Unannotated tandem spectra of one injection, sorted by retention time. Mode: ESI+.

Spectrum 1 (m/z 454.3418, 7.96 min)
MZ = np.array([413.2658,418.3646,454.3402,414.2700,404.3483,301.1411,419.3679,59.0611])
RelativeIntensity = np.array([1.00,0.73,0.43,0.12,0.09,0.05,0.05,0.04])

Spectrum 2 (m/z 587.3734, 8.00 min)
MZ = np.array([217.0175,393.3444,116.9682,393.0352,195.0358,264.0413,310.0459,154.0231,200.0286,262.0445])
RelativeIntensity = np.array([1.00,0.21,0.19,0.18,0.16,0.13,0.09,0.05,0.05,0.04])

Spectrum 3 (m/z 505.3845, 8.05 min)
MZ = np.array([195.0358,116.9681,59.0611,60.0815,92.0194,67.0549,469.4033,69.0705])
RelativeIntensity = np.array([1.00,0.69,0.66,0.22,0.04,0.04,0.04,0.03])

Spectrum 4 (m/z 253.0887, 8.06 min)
MZ = np.array([59.0611,116.9680,108.9267,195.0359,168.9838,132.9627,126.9372,150.9552])
RelativeIntensity = np.array([1.00,0.60,0.50,0.46,0.32,0.13,0.07,0.05])

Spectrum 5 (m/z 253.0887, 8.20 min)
MZ = np.array([59.0611,116.9680,195.0359,108.9268,168.9837,132.9625,126.9372,211.0306,92.0229])
RelativeIntensity = np.array([1.00,0.52,0.42,0.40,0.30,0.11,0.07,0.04,0.04])

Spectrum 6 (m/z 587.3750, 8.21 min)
MZ = np.array([217.0177,393.3451,100.1124,393.0341,116.9681,195.0360,196.0396,375.2086])
RelativeIntensity = np.array([1.00,0.27,0.23,0.17,0.14,0.14,0.05,0.05])

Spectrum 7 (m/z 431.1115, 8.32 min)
MZ = np.array([116.9681,195.0360,237.0826,375.2080,263.0819,319.1458,57.0706,268.2989,134.9785,152.9890,59.0611,90.9769,71.0862,85.0653,311.3034])
RelativeIntensity = np.array([1.00,0.97,0.97,0.17,0.09,0.08,0.08,0.08,0.08,0.07,0.05,0.04,0.04,0.03,0.03])

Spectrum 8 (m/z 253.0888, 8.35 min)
MZ = np.array([59.0611,195.0359,116.9681,108.9268,168.9837,132.9628,126.9371,150.9554,71.0860])
RelativeIntensity = np.array([1.00,0.45,0.42,0.39,0.28,0.11,0.05,0.04,0.04])

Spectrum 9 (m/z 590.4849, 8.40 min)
MZ = np.array([195.0358,116.9680,237.0825,354.4082,134.9785,355.4124])
RelativeIntensity = np.array([1.00,0.98,0.88,0.32,0.08,0.04])

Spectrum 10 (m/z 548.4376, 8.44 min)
MZ = np.array([354.4085,355.4119,195.0358,116.9680])
RelativeIntensity = np.array([1.00,0.11,0.10,0.07])

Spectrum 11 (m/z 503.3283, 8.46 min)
MZ = np.array([251.0455,391.2033,307.1084,503.3250,447.2657,363.1702,57.0705,335.1391,92.0192,448.2686,92.0238,391.1595,252.0495,392.2034,364.1703,89.0599])
RelativeIntensity = np.array([1.00,0.70,0.63,0.56,0.56,0.41,0.17,0.10,0.07,0.07,0.06,0.06,0.05,0.05,0.05,0.05])

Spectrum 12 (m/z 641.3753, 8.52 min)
MZ = np.array([195.0359,116.9680,105.0700,361.2324])
RelativeIntensity = np.array([1.00,0.67,0.24,0.13])

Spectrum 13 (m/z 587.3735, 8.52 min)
MZ = np.array([217.0176,393.3449,393.0355,116.9683,195.0357])
RelativeIntensity = np.array([1.00,0.20,0.15,0.07,0.06])

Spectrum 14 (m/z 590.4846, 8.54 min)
MZ = np.array([237.0825,195.0359,116.9680,354.4086,134.9785,238.0858,152.9887,355.4126])
RelativeIntensity = np.array([1.00,0.86,0.79,0.30,0.08,0.04,0.03,0.03])

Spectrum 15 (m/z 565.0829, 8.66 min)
MZ = np.array([195.0360,371.0540,116.9681,89.0602,329.0073,268.9494,310.9959,133.0860,184.8557,372.0564,159.0148])
RelativeIntensity = np.array([1.00,0.62,0.62,0.10,0.08,0.07,0.05,0.05,0.04,0.04,0.03])

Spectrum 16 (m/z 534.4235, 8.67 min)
MZ = np.array([195.0359,116.9681,340.3931])
RelativeIntensity = np.array([1.00,0.63,0.15])

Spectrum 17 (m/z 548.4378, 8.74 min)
MZ = np.array([354.4087,195.0359,355.4124,100.1124,116.9681])
RelativeIntensity = np.array([1.00,0.11,0.10,0.08,0.08])

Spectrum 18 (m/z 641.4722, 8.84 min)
MZ = np.array([361.2318,195.0359,641.4727,116.9681,59.0605,362.2349,359.2163,325.2087])
RelativeIntensity = np.array([1.00,0.66,0.57,0.48,0.08,0.07,0.04,0.03])

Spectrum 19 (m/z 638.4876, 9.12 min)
MZ = np.array([120.0808,180.1016,592.4228,593.4271,326.1606,414.3367,594.4180])
RelativeIntensity = np.array([1.00,0.56,0.15,0.11,0.07,0.07,0.04])

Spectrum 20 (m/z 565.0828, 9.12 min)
MZ = np.array([195.0359,116.9681,371.0537,329.0069,89.0602,268.9490,310.9970,118.9836,133.0862,134.9786,372.0569])
RelativeIntensity = np.array([1.00,0.62,0.58,0.08,0.06,0.06,0.04,0.04,0.03,0.03,0.03])

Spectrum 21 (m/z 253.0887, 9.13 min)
MZ = np.array([59.0611,116.9681,108.9268,195.0359,168.9837,132.9630,126.9371,211.0311,150.9554])
RelativeIntensity = np.array([1.00,0.47,0.39,0.38,0.33,0.11,0.06,0.04,0.04])

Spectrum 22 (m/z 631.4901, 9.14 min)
MZ = np.array([631.4877,351.2502,270.7537,549.6528,610.4494,550.2653,77.9085,92.0204,56.0847,158.0147,67.0104,70.0364])
RelativeIntensity = np.array([1.00,0.05,0.03,0.03,0.03,0.03,0.03,0.02,0.02,0.02,0.02,0.02])

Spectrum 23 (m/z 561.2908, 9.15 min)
MZ = np.array([262.0446,308.0501,198.0315,152.0259,125.0151,561.2903,169.0048,263.0481,170.0362,309.0530,100.1124,95.0858,140.0258])
RelativeIntensity = np.array([1.00,0.64,0.57,0.45,0.18,0.15,0.11,0.08,0.07,0.05,0.04,0.04,0.04])

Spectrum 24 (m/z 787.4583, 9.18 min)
MZ = np.array([195.0359,116.9681,184.0731,86.0968,92.0213])
RelativeIntensity = np.array([1.00,0.71,0.32,0.03,0.03])

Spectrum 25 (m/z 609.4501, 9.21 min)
MZ = np.array([592.4235,326.1623,593.4238,243.0886,242.1049,57.0707,89.0602,133.0858,95.0859,591.4913,81.0704,252.0901,159.0318])
RelativeIntensity = np.array([1.00,0.31,0.15,0.13,0.10,0.08,0.07,0.04,0.04,0.04,0.04,0.04,0.03])

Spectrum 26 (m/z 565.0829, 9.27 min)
MZ = np.array([195.0359,116.9681,371.0538,329.0062,268.9493,89.0602,310.9961,159.0146,184.8559,372.0581,118.9834,196.0394])
RelativeIntensity = np.array([1.00,0.61,0.58,0.09,0.08,0.08,0.05,0.04,0.04,0.03,0.03,0.03])

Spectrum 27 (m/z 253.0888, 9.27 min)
MZ = np.array([59.0611,116.9681,195.0358,108.9268,168.9838,132.9628,126.9369,211.0306])
RelativeIntensity = np.array([1.00,0.51,0.45,0.44,0.29,0.11,0.07,0.05])

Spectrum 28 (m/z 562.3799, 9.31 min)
MZ = np.array([195.0357,116.9680,368.3525])
RelativeIntensity = np.array([1.00,0.70,0.12])

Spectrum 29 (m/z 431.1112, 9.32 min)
MZ = np.array([116.9680,195.0359,237.0825,85.0652,75.0448,92.0205,134.9785])
RelativeIntensity = np.array([1.00,0.78,0.65,0.44,0.12,0.12,0.08])

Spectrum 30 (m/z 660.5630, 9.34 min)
MZ = np.array([424.4868,116.9681,195.0354,425.4908,237.0829])
RelativeIntensity = np.array([1.00,0.12,0.12,0.10,0.08])

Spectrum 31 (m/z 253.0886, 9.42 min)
MZ = np.array([59.0611,108.9267,116.9681,195.0359,168.9837,132.9629,126.9371,150.9555,193.0027,211.0308])
RelativeIntensity = np.array([1.00,0.47,0.46,0.45,0.27,0.13,0.07,0.05,0.04,0.04])

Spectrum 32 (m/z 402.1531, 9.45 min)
MZ = np.array([374.1469,241.0940,402.1545,70.0532,212.0680,173.0207,375.1494,83.0608,76.0761,257.0890,216.0624,105.0699,108.0807,229.0945,69.0452,159.0414,89.0602,200.0683,262.0836,359.1357])
RelativeIntensity = np.array([1.00,0.17,0.16,0.15,0.13,0.12,0.09,0.09,0.05,0.05,0.05,0.04,0.04,0.04,0.04,0.03,0.03,0.03,0.03,0.03])

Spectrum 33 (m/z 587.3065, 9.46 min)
MZ = np.array([262.0445,308.0500,198.0313,152.0258,125.0151,587.3054,169.0043,170.0365,393.0359,217.0177,263.0480,195.0359,116.9678,140.0260,309.0525,239.2003])
RelativeIntensity = np.array([1.00,0.64,0.60,0.47,0.19,0.11,0.10,0.09,0.08,0.06,0.06,0.06,0.05,0.03,0.03,0.03])

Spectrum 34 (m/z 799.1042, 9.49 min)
MZ = np.array([217.0176,411.0461,184.0734,218.0214,86.0968,92.0216])
RelativeIntensity = np.array([1.00,0.26,0.13,0.04,0.03,0.03])

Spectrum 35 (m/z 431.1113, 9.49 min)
MZ = np.array([116.9680,195.0358,237.0825,85.0653,92.0223,134.9783,85.1014,167.0703])
RelativeIntensity = np.array([1.00,0.86,0.74,0.11,0.10,0.08,0.03,0.03])

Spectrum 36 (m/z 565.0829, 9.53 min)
MZ = np.array([195.0358,371.0537,116.9681,329.0068,268.9492,89.0600,310.9962,372.0568,353.0432])
RelativeIntensity = np.array([1.00,0.64,0.56,0.10,0.07,0.06,0.05,0.03,0.03])

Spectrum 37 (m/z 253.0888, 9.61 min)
MZ = np.array([59.0611,116.9681,195.0358,108.9267,168.9838,132.9627,126.9368])
RelativeIntensity = np.array([1.00,0.52,0.43,0.40,0.23,0.11,0.07])

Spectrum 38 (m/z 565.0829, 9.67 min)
MZ = np.array([195.0358,371.0536,116.9680,329.0067,268.9489,89.0602,310.9958,372.0572,184.8554,118.9835])
RelativeIntensity = np.array([1.00,0.66,0.58,0.10,0.08,0.06,0.05,0.05,0.04,0.03])

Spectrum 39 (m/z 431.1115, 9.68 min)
MZ = np.array([116.9681,195.0360,237.0826,92.0213,134.9783,165.0905,85.0652])
RelativeIntensity = np.array([1.00,0.80,0.78,0.12,0.11,0.10,0.06])

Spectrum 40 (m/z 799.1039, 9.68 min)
MZ = np.array([217.0176,411.0458,184.0733])
RelativeIntensity = np.array([1.00,0.32,0.14])

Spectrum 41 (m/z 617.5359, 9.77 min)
MZ = np.array([572.4775,292.2014,209.1281,573.4808,617.5385,104.1073,208.1441,218.1281,554.4673,57.0705,126.0548,293.2057,125.0710])
RelativeIntensity = np.array([1.00,0.36,0.17,0.17,0.16,0.09,0.07,0.07,0.06,0.04,0.04,0.04,0.03])

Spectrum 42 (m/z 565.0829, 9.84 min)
MZ = np.array([195.0359,116.9681,371.0539,329.0067,268.9489,310.9964,118.9837,89.0601,372.0570,353.0423])
RelativeIntensity = np.array([1.00,0.66,0.57,0.09,0.08,0.06,0.05,0.05,0.03,0.03])

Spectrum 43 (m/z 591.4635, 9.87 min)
MZ = np.array([573.4806,591.4571,574.4834,292.2010,293.2054,59.0612,209.1290,104.1074,295.1875,92.0212,555.4713,208.1446,210.1313,218.1284,57.0706,60.0814,81.0702])
RelativeIntensity = np.array([1.00,0.55,0.38,0.20,0.20,0.12,0.10,0.08,0.07,0.07,0.06,0.06,0.06,0.05,0.05,0.05,0.04])

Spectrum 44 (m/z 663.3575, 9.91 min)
MZ = np.array([217.0174,469.3275,495.2648,327.0784,383.1407,439.2011,607.3897,92.0206,551.3239,195.0362,57.0706,184.0731,470.3343,582.9785,648.9308])
RelativeIntensity = np.array([1.00,0.68,0.36,0.22,0.18,0.17,0.17,0.12,0.11,0.05,0.04,0.04,0.03,0.03,0.03])

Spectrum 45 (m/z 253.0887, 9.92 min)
MZ = np.array([59.0611,116.9681,195.0359,108.9267,168.9836,132.9625,126.9371,92.0201,150.9558,211.0308])
RelativeIntensity = np.array([1.00,0.52,0.43,0.40,0.26,0.13,0.06,0.04,0.04,0.04])

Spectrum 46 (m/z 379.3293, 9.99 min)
MZ = np.array([83.0221,379.3286,319.2964,296.3305,92.0234,339.3357])
RelativeIntensity = np.array([1.00,0.57,0.17,0.17,0.06,0.05])

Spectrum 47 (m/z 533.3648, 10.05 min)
MZ = np.array([195.0359,116.9680,235.0782,59.0612,475.3127,457.3642,134.9787,239.1604,489.3932])
RelativeIntensity = np.array([1.00,0.51,0.37,0.16,0.12,0.12,0.05,0.04,0.03])

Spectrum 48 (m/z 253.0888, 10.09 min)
MZ = np.array([59.0611,195.0358,116.9681,108.9267])
RelativeIntensity = np.array([1.00,0.43,0.42,0.05])

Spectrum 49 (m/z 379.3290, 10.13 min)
MZ = np.array([83.0221,379.3289,319.2967,296.3298])
RelativeIntensity = np.array([1.00,0.54,0.19,0.06])

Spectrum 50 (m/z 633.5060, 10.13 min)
MZ = np.array([633.5056,353.2657,339.2497,337.2338,59.0611,354.2687,351.2503,92.0235])
RelativeIntensity = np.array([1.00,0.28,0.11,0.04,0.03,0.02,0.02,0.02])

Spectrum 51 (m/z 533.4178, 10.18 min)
MZ = np.array([195.0358,533.4112,116.9681,235.0783,457.3643,239.1610,253.1764,59.0611,81.0704,109.1015,93.0703,67.0548,317.2426])
RelativeIntensity = np.array([1.00,0.61,0.58,0.22,0.21,0.15,0.14,0.11,0.07,0.04,0.04,0.03,0.03])

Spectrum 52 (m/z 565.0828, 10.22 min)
MZ = np.array([195.0358,371.0536,116.9681,89.0602,329.0061,268.9498,310.9967,133.0855,118.9835,159.0147,184.8558])
RelativeIntensity = np.array([1.00,0.71,0.63,0.11,0.10,0.08,0.06,0.04,0.04,0.04,0.03])

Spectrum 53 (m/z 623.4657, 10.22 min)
MZ = np.array([606.4390,326.1623,242.1053,607.4427,243.0890,57.0707,252.0898,159.0318,327.1684])
RelativeIntensity = np.array([1.00,0.39,0.15,0.13,0.12,0.09,0.05,0.05,0.03])

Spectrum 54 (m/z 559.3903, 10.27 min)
MZ = np.array([391.2022,503.3283,335.1395,447.2646,279.0779,261.0667,185.0362,57.0706,504.3302,317.1299,392.2054,92.0195,92.0250,100.1124,447.3224,448.2682,503.4005,195.0356])
RelativeIntensity = np.array([1.00,0.93,0.48,0.44,0.21,0.16,0.13,0.11,0.10,0.09,0.08,0.07,0.05,0.05,0.04,0.03,0.03,0.03])

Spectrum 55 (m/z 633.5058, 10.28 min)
MZ = np.array([633.5060,353.2657,339.2517,184.0737,92.0237,351.2533,104.1073,596.1761,354.2679,544.6445,528.0693,255.9177,115.1366,65.0326])
RelativeIntensity = np.array([1.00,0.32,0.09,0.08,0.07,0.02,0.02,0.02,0.02,0.02,0.02,0.02,0.01,0.01])

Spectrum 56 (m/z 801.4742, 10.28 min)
MZ = np.array([195.0358,116.9680,184.0730,120.0807])
RelativeIntensity = np.array([1.00,0.65,0.10,0.03])

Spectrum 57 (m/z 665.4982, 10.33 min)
MZ = np.array([59.0611,606.4380,120.0807,180.1012,217.0178,326.1632])
RelativeIntensity = np.array([1.00,0.18,0.11,0.10,0.06,0.04])

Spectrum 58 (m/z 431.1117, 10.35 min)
MZ = np.array([195.0359,116.9681,237.0828,165.0906,148.1116,134.9784,133.0882])
RelativeIntensity = np.array([1.00,0.94,0.63,0.22,0.07,0.07,0.03])

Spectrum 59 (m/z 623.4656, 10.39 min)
MZ = np.array([606.4387,326.1624,607.4427,242.1050,243.0888,57.0707,81.0704,252.0892,159.0316,79.0546,93.0703,67.0548,95.0859])
RelativeIntensity = np.array([1.00,0.35,0.15,0.12,0.11,0.10,0.04,0.04,0.04,0.03,0.03,0.03,0.03])

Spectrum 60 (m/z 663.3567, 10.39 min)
MZ = np.array([217.0175,469.3275,495.2674,439.2017,184.0735,327.0774,383.1411,607.3875,551.3228,59.0610,469.3886,57.0706,217.0384,496.2752,470.3258])
RelativeIntensity = np.array([1.00,0.52,0.30,0.21,0.14,0.12,0.11,0.10,0.05,0.05,0.04,0.04,0.04,0.04,0.03])

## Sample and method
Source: Homo sapiens
MS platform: Q-Exactive MS
Study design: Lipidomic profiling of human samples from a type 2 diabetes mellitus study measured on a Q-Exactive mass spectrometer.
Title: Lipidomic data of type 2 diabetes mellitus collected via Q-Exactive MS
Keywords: metabolomics
